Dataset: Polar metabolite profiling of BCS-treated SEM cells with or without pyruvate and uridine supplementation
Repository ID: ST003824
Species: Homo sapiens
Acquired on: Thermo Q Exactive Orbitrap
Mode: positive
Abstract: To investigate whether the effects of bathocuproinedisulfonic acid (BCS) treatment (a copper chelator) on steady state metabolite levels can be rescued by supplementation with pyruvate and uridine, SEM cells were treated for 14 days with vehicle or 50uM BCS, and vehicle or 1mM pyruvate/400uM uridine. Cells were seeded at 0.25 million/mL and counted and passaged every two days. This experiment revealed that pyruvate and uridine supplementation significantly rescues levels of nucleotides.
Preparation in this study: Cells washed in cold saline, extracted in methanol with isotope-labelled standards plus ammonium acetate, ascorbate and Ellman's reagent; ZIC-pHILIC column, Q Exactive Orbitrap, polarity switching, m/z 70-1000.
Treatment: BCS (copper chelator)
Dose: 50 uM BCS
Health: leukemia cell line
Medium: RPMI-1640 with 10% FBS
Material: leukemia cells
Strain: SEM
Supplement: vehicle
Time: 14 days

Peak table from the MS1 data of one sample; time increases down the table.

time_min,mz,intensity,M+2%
5.83,253.154,5.5e4,-
5.83,732.546,5.3e4,-
5.83,151.008,4.5e4,-
5.83,167.033,4.4e4,-
5.83,140.070,4.1e4,-
5.86,173.055,2.2e5,-
5.86,680.471,1.2e5,-
5.86,289.135,8.5e4,-
5.86,313.174,7.3e4,-
5.86,193.158,6.2e4,-
5.86,326.252,5.8e4,-
5.86,722.503,4.9e4,-
5.86,734.562,4.8e4,-
5.86,158.081,4.4e4,-
5.86,787.595,4.3e4,-
5.88,239.138,5.4e5,-
5.88,122.096,3.9e5,-
5.88,266.087,3.8e5,-
5.88,283.037,3.1e5,-
5.88,760.575,2.1e5,-
5.88,130.061,2.1e5,-
5.88,218.110,6.5e4,-
5.88,252.049,6.3e4,-
5.88,154.049,5.5e4,-
5.88,502.242,5.5e4,-
5.88,285.205,5.1e4,-
5.88,272.185,4.9e4,-
5.88,297.133,4.8e4,-
5.88,696.944,4.7e4,-
5.88,384.293,4.6e4,-
5.91,130.086,2.8e5,-
5.91,250.987,2.3e5,-
5.91,245.065,1.8e5,-
5.91,189.050,1.4e5,-
5.91,732.997,1.1e5,-
5.91,229.042,7.4e4,-
5.91,142.086,7.2e4,-
5.91,245.193,6.4e4,-
5.91,252.086,6.3e4,-
5.91,137.065,6.0e4,-
